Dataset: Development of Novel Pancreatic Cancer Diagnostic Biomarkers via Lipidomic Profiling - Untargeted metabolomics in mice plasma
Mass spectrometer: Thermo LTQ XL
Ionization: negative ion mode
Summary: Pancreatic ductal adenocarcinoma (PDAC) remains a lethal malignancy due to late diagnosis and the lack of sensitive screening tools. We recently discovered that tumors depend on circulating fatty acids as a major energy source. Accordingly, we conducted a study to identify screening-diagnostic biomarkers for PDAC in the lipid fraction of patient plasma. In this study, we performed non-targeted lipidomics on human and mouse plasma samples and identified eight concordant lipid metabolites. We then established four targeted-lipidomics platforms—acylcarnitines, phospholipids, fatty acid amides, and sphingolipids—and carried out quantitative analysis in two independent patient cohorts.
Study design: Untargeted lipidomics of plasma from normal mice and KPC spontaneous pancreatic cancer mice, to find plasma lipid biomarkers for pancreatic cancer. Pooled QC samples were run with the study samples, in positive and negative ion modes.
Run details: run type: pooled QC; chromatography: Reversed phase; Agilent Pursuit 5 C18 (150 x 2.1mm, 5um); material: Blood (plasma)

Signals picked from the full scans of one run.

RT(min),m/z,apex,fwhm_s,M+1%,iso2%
0.70,219.0,2.5e4,13,-,-
0.84,384.9,3.2e4,15,-,-
1.02,254.9,3.1e4,25,-,-
1.04,154.9,1.3e5,6,-,-
1.08,152.9,3.4e5,5,-,-
1.10,215.0,1.7e6,7,-,-
1.10,268.8,5.7e5,5,-,-
1.10,217.0,5.3e5,9,-,-
1.10,94.9,4.9e5,7,-,-
1.10,270.8,3.5e5,5,-,-
1.10,150.9,3.4e5,5,-,-
1.10,266.8,3.3e5,3,-,-
1.10,124.0,2.8e5,9,-,-
1.10,92.9,2.4e5,9,-,-
1.10,210.8,2.2e5,3,-,-
1.12,249.1,8.3e5,3,-,-
1.14,286.9,2.6e5,13,-,-
1.14,288.9,2.3e5,5,-,-
1.19,179.1,5.5e5,10,-,-
1.19,113.0,2.1e5,8,-,-
1.19,170.9,2.0e5,9,-,-
1.19,101.0,2.0e5,9,-,-
1.19,89.0,1.9e5,6,-,-
1.21,113.0,1.3e6,11,-,-
1.24,181.0,2.8e5,9,-,-
1.25,306.9,3.4e5,15,-,-
1.25,317.0,2.1e5,9,-,-
1.28,157.0,1.1e6,10,-,-
1.28,238.9,4.8e5,12,-,-
1.28,201.0,3.7e5,5,-,-
1.28,149.0,2.3e5,3,-,-
1.28,277.0,2.1e5,5,-,-
1.29,103.0,8.3e5,14,-,-
1.29,147.0,6.7e5,11,-,-
1.29,296.9,2.9e5,12,-,-
1.29,228.9,2.8e5,13,-,-
1.29,105.0,2.8e5,12,-,-
1.29,298.9,1.8e5,9,-,-
1.31,288.9,2.1e5,6,-,-
1.32,92.9,2.2e5,14,-,-
1.36,249.1,3.1e6,4,-,-
1.36,114.1,2.7e6,5,-,-
1.37,270.8,2.9e5,10,-,-
1.37,266.8,2.9e5,9,-,-
1.39,268.8,4.6e5,9,-,-
1.39,152.9,2.7e5,14,-,-
1.39,150.9,2.6e5,14,-,-
1.39,210.8,1.9e5,7,-,-
1.45,160.8,1.1e6,52,-,-
1.45,162.8,1.1e6,52,-,-
1.45,164.8,3.6e5,52,-,-
1.47,251.1,8.3e5,7,-,-
1.47,338.1,2.9e5,5,-,-
1.49,217.1,6.4e5,7,-,-
1.49,173.1,4.2e5,6,-,-
1.49,116.1,3.4e5,7,-,-
1.60,265.1,2.4e6,9,10,-
1.60,231.1,1.3e6,9,13,-
1.60,299.1,9.7e5,8,-,-
1.60,130.1,9.2e5,9,-,-
1.60,187.1,7.6e5,9,-,-
1.60,164.1,6.8e5,10,-,-
1.60,221.1,3.3e5,9,-,-
1.60,188.0,2.8e5,7,-,-
1.60,323.1,2.6e5,7,-,-
1.60,117.0,1.7e5,17,-,-
1.60,222.0,1.7e5,5,-,-
1.68,268.8,1.2e5,33,-,-
1.74,410.2,1.6e6,10,22,-
1.74,374.2,5.2e5,10,20,-
1.74,412.2,5.2e5,10,21,-
1.75,420.2,7.6e5,10,24,-
1.77,154.9,1.6e5,39,-,-
1.79,156.9,1.1e5,36,-,-
1.79,210.8,7.7e4,13,-,-
1.87,158.9,8.3e4,6,-,-
1.89,270.8,6.3e4,10,-,-
1.92,158.9,9.6e4,45,-,-
2.01,235.9,1.2e5,36,-,-
2.03,221.2,1.5e5,8,-,-
2.04,293.2,1.1e6,8,19,-
2.04,351.1,8.6e4,6,-,-
2.04,197.8,6.5e4,18,-,-
2.06,191.1,1.3e5,9,-,-
2.17,426.2,8.0e4,6,-,-
2.19,390.2,3.4e5,10,22,-
2.23,233.9,1.7e5,33,-,-
2.23,235.2,9.8e4,9,-,-
2.36,219.8,2.7e5,29,-,-
2.36,173.0,4.4e4,42,-,-
2.37,221.8,1.8e5,29,-,-
2.37,164.9,1.4e5,76,-,-
2.37,166.9,4.5e4,33,-,-
2.37,184.9,3.7e4,12,-,-
2.54,265.1,1.0e5,21,-,-
2.54,407.3,9.4e4,6,-,-
2.54,443.3,6.4e4,5,-,-
2.55,297.2,1.8e5,25,-,-
2.61,313.2,3.6e4,4,-,-
2.63,233.1,9.5e4,4,-,-
2.68,233.2,1.8e5,6,-,-
2.74,175.0,1.6e5,78,-,-
2.74,103.0,1.3e5,57,-,-
2.74,105.0,4.2e4,40,-,-
2.74,205.0,3.7e4,37,-,-
2.74,189.0,3.2e4,19,-,-
2.82,406.2,8.1e4,7,-,-
2.83,239.2,1.5e5,8,-,-
2.83,215.0,5.7e4,55,-,-
2.85,311.2,7.3e5,18,16,-
2.85,379.2,4.9e4,10,-,-
2.85,369.1,4.1e4,8,-,-
3.04,242.2,3.0e5,8,-,-
3.04,198.1,2.2e5,7,-,-
3.06,377.2,3.4e5,8,-,-
3.09,293.2,2.0e5,8,-,-
3.11,391.3,1.1e7,7,26,3
3.11,325.2,1.3e6,12,18,-
3.11,427.3,1.1e6,5,24,-
3.11,449.3,5.5e5,7,-,-
3.11,459.3,5.1e5,7,-,-
3.11,240.2,4.2e5,7,-,-
3.11,214.2,4.2e5,7,-,-
3.11,429.3,3.6e5,5,-,-
3.11,451.2,1.7e5,5,-,-
3.16,169.0,1.1e5,101,-,-
3.17,103.0,1.0e5,29,-,-
3.20,241.2,1.6e5,7,-,-
3.20,295.2,8.1e4,5,-,-
3.20,164.9,5.5e4,6,-,-
3.22,250.1,4.9e5,7,-,-
3.30,339.2,1.5e6,11,19,-
3.30,407.2,9.7e4,6,-,-
3.34,391.2,2.2e5,7,-,-
3.34,277.2,1.9e5,6,-,-
3.34,256.2,1.9e5,7,-,-
3.34,212.2,1.2e5,6,-,-
3.36,297.2,1.4e5,8,-,-
3.36,417.2,7.7e4,7,-,-
3.38,635.3,2.2e5,10,-,-
3.38,659.3,1.8e5,8,-,-
3.40,321.2,1.1e6,8,17,-
3.40,611.3,2.8e5,10,34,-
3.44,485.3,1.5e5,11,-,-
3.48,243.2,6.8e4,13,-,-
3.50,113.0,2.2e5,69,-,-
3.50,249.0,5.7e4,12,-,-
3.52,473.3,6.9e5,6,32,-
3.52,512.3,1.6e5,5,-,-
3.56,587.3,2.4e5,7,-,-
3.56,562.3,1.4e5,9,-,-
3.62,613.3,1.1e5,5,-,-
3.62,257.2,6.5e4,16,-,-
3.64,538.3,3.5e5,6,-,-
3.70,327.2,2.2e5,5,-,-
3.70,250.1,7.0e4,6,-,-
3.72,279.2,3.4e5,6,-,-
3.72,303.2,2.3e5,10,-,-
3.76,612.3,6.3e5,6,32,-
3.78,588.3,1.2e6,5,31,-
3.79,524.3,7.6e5,5,31,-
3.81,500.3,8.2e5,5,28,-
3.83,564.3,3.6e6,6,28,5
3.83,419.2,5.3e5,5,-,-
3.83,284.2,5.2e5,5,25,-
3.83,615.3,3.2e5,4,-,-
3.83,504.3,2.6e5,6,-,-
3.83,554.3,1.4e5,13,-,-
3.85,476.3,1.2e6,5,24,-
3.85,240.2,2.9e5,5,-,-
3.91,215.0,7.3e4,7,-,-
3.92,113.0,1.2e5,6,-,-
3.92,257.2,8.0e4,5,-,-
3.98,590.3,2.6e5,4,-,-
4.00,173.0,1.4e5,24,-,-
4.02,335.2,7.1e5,4,-,-
4.02,480.3,4.3e5,7,-,-
4.04,540.3,5.4e6,6,27,5
4.04,377.3,6.7e5,4,-,-
4.06,452.3,3.4e6,4,22,-
4.06,255.2,4.0e5,5,-,-
4.06,417.2,3.6e5,6,-,-
4.06,530.3,2.0e5,6,-,-
4.07,285.2,3.2e5,10,-,-
4.07,325.3,1.6e5,5,-,-
4.08,299.3,5.0e5,9,-,-
4.10,465.3,6.3e6,9,30,4
4.10,297.2,3.6e5,5,-,-
4.12,566.3,2.1e6,5,28,-
4.12,478.3,1.2e6,5,25,-
4.16,271.2,1.1e6,6,-,-
4.17,433.3,7.9e5,5,-,-
4.17,574.4,1.5e5,4,-,-
4.19,298.2,7.6e5,5,-,-
4.19,493.4,1.8e5,8,-,-
4.26,447.3,3.2e6,5,28,-
4.26,312.3,2.8e6,5,19,-
4.26,268.2,1.4e6,5,17,-
4.26,554.3,3.0e5,4,-,-
4.30,113.0,1.8e5,15,-,-
